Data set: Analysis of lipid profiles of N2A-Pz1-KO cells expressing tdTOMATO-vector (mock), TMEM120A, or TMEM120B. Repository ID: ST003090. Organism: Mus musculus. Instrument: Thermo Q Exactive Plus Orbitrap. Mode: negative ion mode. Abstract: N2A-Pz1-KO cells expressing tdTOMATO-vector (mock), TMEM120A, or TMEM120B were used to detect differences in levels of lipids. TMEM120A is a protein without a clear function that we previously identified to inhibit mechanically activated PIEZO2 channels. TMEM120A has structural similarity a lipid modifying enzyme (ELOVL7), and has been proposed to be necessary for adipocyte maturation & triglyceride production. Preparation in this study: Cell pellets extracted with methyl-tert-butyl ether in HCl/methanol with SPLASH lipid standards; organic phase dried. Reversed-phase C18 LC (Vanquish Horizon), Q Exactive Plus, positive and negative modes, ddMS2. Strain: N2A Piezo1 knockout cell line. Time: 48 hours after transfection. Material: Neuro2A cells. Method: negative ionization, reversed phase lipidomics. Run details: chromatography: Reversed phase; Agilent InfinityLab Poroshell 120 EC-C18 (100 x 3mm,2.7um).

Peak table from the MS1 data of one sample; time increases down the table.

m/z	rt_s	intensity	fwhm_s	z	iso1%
669.567	894	7.7e4	8	-	-
710.559	895	1.9e5	13	1	50
670.591	895	1.7e5	11	-	-
865.669	895	1.7e5	11	-	-
970.713	895	1.4e5	11	1	88
924.709	895	1.2e5	10	-	-
950.726	895	1.2e5	13	-	-
615.513	895	1.1e5	15	-	-
689.574	895	1.1e5	8	-	-
868.645	895	1.1e5	11	-	-
1122.322	895	1.0e5	6	-	-
945.701	895	8.5e4	3	-	-
298.156	895	7.3e4	6	-	-
437.436	896	2.6e5	13	-	-
711.480	896	1.7e5	19	-	-
853.657	896	1.6e5	13	-	-
995.615	896	1.5e5	12	-	-
656.599	896	1.2e5	9	-	-
713.574	896	1.1e5	6	-	-
891.685	896	1.1e5	20	-	-
686.472	896	1.1e5	15	-	-
624.595	897	3.3e5	3	1	45
430.871	897	2.7e5	354	-	-
1375.960	897	2.1e5	15	-	-
942.721	897	1.5e5	16	-	-
624.638	897	1.4e5	6	-	-
1188.208	897	1.1e5	6	1	95
624.105	897	9.7e4	9	-	-
814.635	897	9.6e4	8	-	-
595.587	898	5.1e5	9	-	-
847.864	898	2.2e5	11	1	52
1135.331	898	2.1e5	9	2	78
1447.966	898	2.1e5	21	-	-
986.708	898	1.9e5	13	1	54
812.656	898	1.9e5	13	-	-
769.602	898	1.8e5	12	-	-
1413.985	898	1.7e5	14	1	102
597.557	898	1.7e5	9	-	-
770.690	898	1.3e5	10	-	-
665.572	898	1.2e5	13	-	-
901.741	898	1.1e5	14	-	-
624.578	898	9.8e4	10	-	-
1411.969	898	8.4e4	12	-	-
1451.998	899	5.6e5	18	1	86
907.679	899	3.5e5	15	1	44
1013.727	899	2.7e5	14	-	-
819.831	899	2.4e5	12	-	-
725.495	899	2.3e5	15	2	115
966.721	899	1.6e5	14	-	-
890.688	899	1.3e5	16	-	-
534.000	899	1.2e5	98	-	-
623.637	899	4.2e5	11	-	-
914.725	899	2.9e5	13	1	54
917.707	899	2.5e5	14	-	-
852.654	899	2.4e5	10	-	-
623.632	899	1.9e5	13	-	-
1148.339	899	1.3e5	11	-	-
724.487	899	1.3e5	7	-	-
1439.999	899	1.2e5	17	1	79
211.098	899	1.1e5	19	-	-
623.113	899	9.8e4	6	-	-
297.047	899	9.5e4	25	-	-
708.684	899	8.6e4	7	-	-
741.681	899	7.6e4	9	-	-
549.561	900	4.5e5	21	1	44
733.600	900	2.8e5	13	-	-
1449.981	900	2.7e5	25	-	-
463.452	900	1.9e5	12	-	-
1136.338	900	1.8e5	12	-	-
772.676	900	1.6e5	11	-	-
831.819	900	1.4e5	11	1	66
790.656	900	1.4e5	11	-	-
1136.841	900	1.2e5	9	-	-
1415.994	900	9.6e4	19	-	-
438.440	900	8.0e4	10	-	-
650.609	901	5.6e5	11	1	34
1012.723	901	4.1e5	15	-	-
639.557	901	4.1e5	13	1	46
624.592	901	3.0e5	11	-	-
700.486	901	2.7e5	24	2	90
695.585	901	1.9e5	11	-	-
223.028	901	1.7e5	81	-	-
649.625	901	1.7e5	7	-	-
648.620	901	1.6e5	10	-	-
623.644	901	1.5e5	10	-	-
696.654	901	1.3e5	7	-	-
880.660	901	1.3e5	18	-	-
878.667	901	1.2e5	14	-	-
501.468	901	1.2e5	9	-	-
904.873	901	1.0e5	7	-	-
297.280	901	9.0e4	237	-	-
1161.348	901	8.8e4	5	-	-
271.228	901	6.6e4	9	-	-
743.641	902	4.3e5	11	1	48
692.658	902	3.8e5	10	1	55
906.711	902	3.7e5	15	1	32
648.631	902	3.2e5	9	1	39
676.627	902	2.1e5	9	1	44
1148.842	902	1.8e5	13	2	140
820.834	902	1.4e5	9	-	-
1376.965	902	1.3e5	19	-	-
1473.980	902	1.2e5	13	-	-
1162.354	902	1.1e5	12	2	137
793.659	902	9.0e4	7	-	-
933.694	903	4.5e5	16	1	58
637.625	903	4.3e5	15	-	-
240.983	903	3.9e5	267	-	-
1025.818	903	1.4e5	13	1	80
980.736	903	1.3e5	13	-	-
745.599	903	1.3e5	11	-	-
740.678	903	1.2e5	10	-	-
967.724	903	1.1e5	13	-	-
651.912	903	8.5e4	54	-	-
427.054	903	7.7e4	83	-	-
1015.698	903	5.7e4	8	-	-
734.668	904	4.8e5	11	1	56
771.673	904	4.5e5	13	-	-
645.562	904	3.3e5	9	1	48
241.020	904	2.6e5	180	-	-
1129.594	904	1.7e5	12	-	-
1475.996	904	1.7e5	14	1	79
780.711	904	1.2e5	9	-	-
752.680	904	1.1e5	11	-	-
738.663	904	8.0e4	8	-	-
267.144	904	7.8e4	90	-	-
727.591	904	6.5e4	10	-	-
992.736	905	3.9e5	16	1	65
519.348	905	1.6e5	186	-	-
734.603	905	1.6e5	13	-	-
854.668	905	1.3e5	14	-	-
465.009	905	1.1e5	110	-	-
721.600	905	9.6e4	11	-	-
255.226	905	6.8e4	7	-	-
919.721	905	6.5e4	16	-	-
788.978	905	6.2e4	65	-	-
960.715	905	5.7e4	7	-	-
713.997	905	4.5e5	19	-	-
1403.990	905	4.4e5	22	-	-
906.676	905	3.8e5	14	-	-
726.503	905	3.3e5	18	2	85
1450.986	905	2.3e5	24	-	-
754.696	905	1.9e5	11	-	-
617.529	905	1.9e5	13	1	38
559.471	905	1.6e5	9	-	-
460.330	905	1.2e5	453	-	-
667.661	905	1.2e5	11	-	-
1163.361	905	1.1e5	14	-	-
932.689	905	9.6e4	16	-	-
909.677	905	8.6e4	10	-	-
664.625	905	8.2e4	8	-	-
713.577	905	7.9e4	10	-	-
1019.755	905	7.4e4	4	-	-
746.602	905	6.9e4	7	-	-
753.609	905	6.7e4	7	-	-
722.668	906	4.0e5	9	1	45
638.629	906	2.3e5	14	-	-
897.686	906	1.9e5	10	1	62
659.539	906	1.6e5	11	1	49
547.546	906	1.0e5	14	-	-
711.672	906	9.4e4	9	-	-
1038.738	906	8.8e4	16	-	-
267.233	906	6.5e4	6	-	-
781.715	906	5.9e4	6	-	-
686.559	907	1.8e5	11	-	-
641.573	907	1.6e5	11	1	45
1442.014	907	1.2e5	16	1	94
959.712	907	9.5e4	17	-	-
293.176	907	8.2e4	131	-	-
389.291	907	6.6e4	11	-	-
1405.004	908	3.7e5	16	1	49
685.557	908	1.9e5	11	-	-
771.617	908	1.5e5	12	1	49
982.752	908	1.5e5	19	1	68
1479.016	908	1.3e5	25	1	111
755.699	908	1.2e5	10	-	-
738.590	908	1.1e5	8	-	-
644.548	908	1.1e5	14	-	-
668.592	908	1.0e5	14	-	-
1150.856	908	9.3e4	16	-	-
855.672	908	8.3e4	13	-	-
283.256	908	8.1e4	30	-	-
682.682	908	7.5e4	12	-	-
1457.033	909	3.9e5	19	-	-
727.510	909	2.4e5	17	1	42
801.809	909	2.2e5	12	-	-
814.672	909	1.6e5	12	1	54
712.575	909	1.5e5	11	-	-
513.444	909	1.0e5	11	-	-
409.405	909	7.9e4	16	-	-
902.724	909	6.9e4	8	-	-
589.593	909	6.3e4	5	-	-
561.562	910	2.7e5	14	1	48
725.642	910	8.7e4	8	-	-
255.240	910	7.7e4	7	-	-
313.165	910	7.1e4	275	-	-
283.272	910	6.3e4	7	-	-
944.737	910	2.1e5	19	-	-
681.678	910	1.6e5	11	-	-
798.722	910	1.3e5	9	1	56
918.719	910	1.1e5	16	-	-
1163.865	910	8.8e4	13	-	-
711.572	910	7.9e4	8	-	-
743.544	910	6.0e4	9	-	-
477.028	910	5.9e4	74	-	-
972.729	910	5.8e4	9	-	-
1456.027	911	5.9e5	19	-	-
563.578	911	5.6e5	14	1	46
575.577	911	5.4e5	14	1	45
503.483	911	4.7e5	11	1	36
916.741	911	4.4e5	17	-	-
1158.629	911	2.3e5	10	1	35
622.615	911	2.2e5	10	-	-
856.684	911	1.7e5	14	1	56
643.544	911	1.7e5	14	-	-
768.711	911	1.1e5	15	1	60
893.700	911	1.1e5	14	-	-
640.601	911	7.8e4	5	-	-
529.499	911	7.5e4	9	-	-
693.605	911	6.8e4	10	-	-
739.511	911	6.7e4	9	2	106
255.240	911	6.5e4	8	-	-
651.641	912	5.8e5	11	1	46
1458.038	912	1.9e5	22	-	-
652.625	912	1.8e5	10	-	-
701.495	912	1.6e5	18	2	83
802.812	912	1.3e5	12	-	-
1160.600	912	1.3e5	9	-	-
873.868	912	1.2e5	9	1	74
723.616	912	9.7e4	14	1	57
595.542	912	9.0e4	39	-	-
665.657	912	8.1e4	10	-	-
1151.361	912	6.2e4	8	-	-
233.103	912	6.0e4	171	-	-
667.588	913	2.1e5	14	-	-
945.741	913	1.4e5	13	-	-
353.342	913	7.2e4	39	-	-
466.471	913	6.0e4	7	-	-
1164.368	913	5.6e4	8	-	-
736.684	914	5.2e5	11	1	55
1157.625	914	3.5e5	12	-	-
917.744	914	2.9e5	16	-	-
779.603	914	8.8e4	13	-	-
703.569	914	7.8e4	8	-	-
497.167	914	7.1e4	7	-	-
791.566	914	6.8e4	32	-	-
697.600	914	5.8e4	8	-	-
678.642	915	4.1e5	10	1	44
728.013	915	1.8e5	14	-	-
715.004	915	1.4e5	20	2	59
908.692	915	1.2e5	14	-	-
739.658	915	1.0e5	10	1	61
694.674	915	9.9e4	13	-	-
1482.042	915	8.3e4	23	1	92
653.629	915	8.0e4	8	-	-
798.606	915	7.6e4	11	1	54
443.067	915	6.3e4	40	-	-
935.709	916	2.3e5	16	1	45
491.483	916	2.0e5	12	1	37
1432.025	916	1.7e5	25	-	-
873.686	916	1.3e5	10	1	51
994.749	916	9.2e4	26	1	68
797.689	916	8.2e4	11	-	-
724.684	916	8.0e4	10	-	-
795.270	916	6.4e4	13	-	-
857.649	916	1.2e5	9	1	55
771.589	916	9.8e4	11	-	-
283.272	916	6.4e4	20	-	-
961.727	917	2.8e5	15	1	56
960.764	918	5.1e5	28	-	-
1020.767	918	2.0e5	16	1	55
1040.754	918	1.8e5	17	1	60
1433.033	918	1.3e5	17	-	-
987.743	918	8.1e4	16	-	-
821.568	918	6.5e4	49	-	-
909.696	918	6.5e4	14	-	-
1015.743	918	6.3e4	9	-	-
1066.772	918	5.9e4	14	-	-
714.590	919	1.9e5	11	-	-
773.632	919	9.7e4	11	1	66
772.591	919	8.7e4	15	-	-
808.742	919	8.3e4	14	1	57
688.575	919	7.1e4	10	-	-
843.858	920	1.9e5	11	1	55
849.602	920	6.3e4	38	-	-
716.586	920	5.7e4	8	-	-
591.609	921	3.3e5	24	1	47
782.727	921	2.0e5	13	1	51
669.604	921	1.6e5	10	1	47
799.648	921	1.5e5	11	1	55
738.700	921	1.4e5	10	1	50
899.702	921	1.2e5	13	1	68
915.914	921	8.9e4	10	1	70
1484.055	921	5.8e4	11	-	-
687.571	921	1.6e5	11	-	-
715.583	921	5.7e4	7	-	-
467.303	921	5.6e4	30	-	-
764.652	922	4.7e5	10	1	26
713.587	922	2.1e5	10	-	-
740.606	922	2.0e5	12	1	48
480.487	922	1.5e5	10	-	-
541.475	922	1.4e5	10	1	54
671.575	922	9.8e4	9	1	68
594.964	922	9.7e4	420	-	-
1459.044	922	8.3e4	22	-	-
766.623	922	7.3e4	9	-	-
494.502	922	7.3e4	12	-	-
695.621	923	1.6e5	14	1	48
290.969	923	1.1e5	107	-	-
972.768	923	9.5e4	18	-	-
431.048	923	8.0e4	75	-	-
1010.783	923	7.6e4	18	1	73
651.605	923	7.3e4	18	-	-
587.502	924	2.1e5	11	1	42
723.725	924	1.6e5	14	1	47
739.602	924	7.0e4	11	-	-
479.483	925	3.5e5	11	-	-
650.646	925	2.9e5	11	1	38
944.774	925	1.1e5	16	1	59
568.495	925	9.5e4	10	-	-
589.593	925	8.8e4	18	-	-
627.536	925	6.8e4	11	-	-
299.259	925	5.8e4	57	-	-
605.624	926	4.4e5	14	1	44
531.514	926	3.5e5	12	1	49
617.625	926	3.1e5	14	1	52
918.757	926	2.3e5	15	1	58
603.608	926	2.0e5	14	1	44
796.742	926	1.1e5	12	-	-
725.631	926	1.0e5	13	1	53
709.709	926	8.2e4	13	-	-
255.240	926	6.4e4	16	-	-
315.229	926	6.2e4	81	-	-
257.240	927	1.4e5	13	-	-
752.717	927	8.5e4	11	1	65
789.664	927	5.9e4	14	-	-
817.751	927	5.8e4	10	-	-
751.649	928	1.2e5	14	-	-
998.784	928	6.0e4	14	-	-
963.743	929	1.2e5	17	1	45
680.658	929	1.0e5	10	1	56
799.705	929	7.5e4	11	-	-
289.031	929	6.7e4	77	-	-
255.226	929	5.9e4	19	-	-
901.717	930	2.0e5	11	-	-
764.717	930	1.2e5	10	1	48
1048.798	930	9.3e4	17	-	-
825.720	930	5.9e4	13	-	-
519.515	930	5.8e4	14	-	-
961.772	931	2.8e5	16	1	36
816.747	931	1.1e5	8	-	-
468.247	931	9.2e4	345	-	-
1068.788	931	8.6e4	17	-	-
752.652	931	6.0e4	13	-	-
766.732	932	1.5e5	10	-	-
633.656	932	2.4e5	24	1	53
801.664	932	2.2e5	10	1	49
340.203	932	1.5e5	438	-	-
1012.799	933	4.9e5	17	1	68
715.603	933	3.0e5	10	1	48
989.758	933	1.7e5	17	1	57
877.802	933	7.1e4	10	1	58
1049.801	933	6.9e4	16	-	-
211.134	933	6.4e4	243	-	-
1094.803	933	6.2e4	15	-	-
742.621	934	2.9e5	10	1	31
885.904	934	1.4e5	11	1	74
810.758	934	1.3e5	13	1	71
902.720	934	1.1e5	13	-	-
828.682	934	7.5e4	12	-	-
1069.791	934	7.1e4	13	-	-
957.963	934	7.0e4	11	1	68
988.752	934	6.4e4	27	-	-
731.599	934	5.6e4	7	-	-
783.655	935	6.4e4	12	-	-
741.618	936	2.2e5	10	-	-
257.240	936	1.2e5	4	-	-
1038.814	936	1.1e5	17	-	-
673.593	936	9.7e4	13	1	54
767.736	936	6.8e4	9	-	-
863.696	937	2.2e5	12	-	-
768.639	937	1.7e5	11	1	58
827.679	937	1.6e5	10	-	-
697.637	937	9.9e4	12	1	58
473.283	937	5.7e4	132	-	-
791.680	938	3.8e5	11	1	53
803.673	938	1.4e5	11	1	62
723.652	938	1.2e5	11	1	47
1015.774	938	8.8e4	17	-	-
507.514	938	1.7e5	12	1	34
615.534	938	6.7e4	10	-	-
864.700	939	1.2e5	11	-	-
793.616	939	1.0e5	9	1	62
824.773	939	5.7e4	7	-	-
257.240	940	1.6e5	13	-	-
753.664	940	1.2e5	11	1	50
780.747	940	7.1e4	11	1	54
1039.817	940	6.9e4	15	-	-
263.072	941	6.2e4	123	-	-
818.763	942	3.7e5	11	1	60
792.747	942	8.0e4	10	1	53
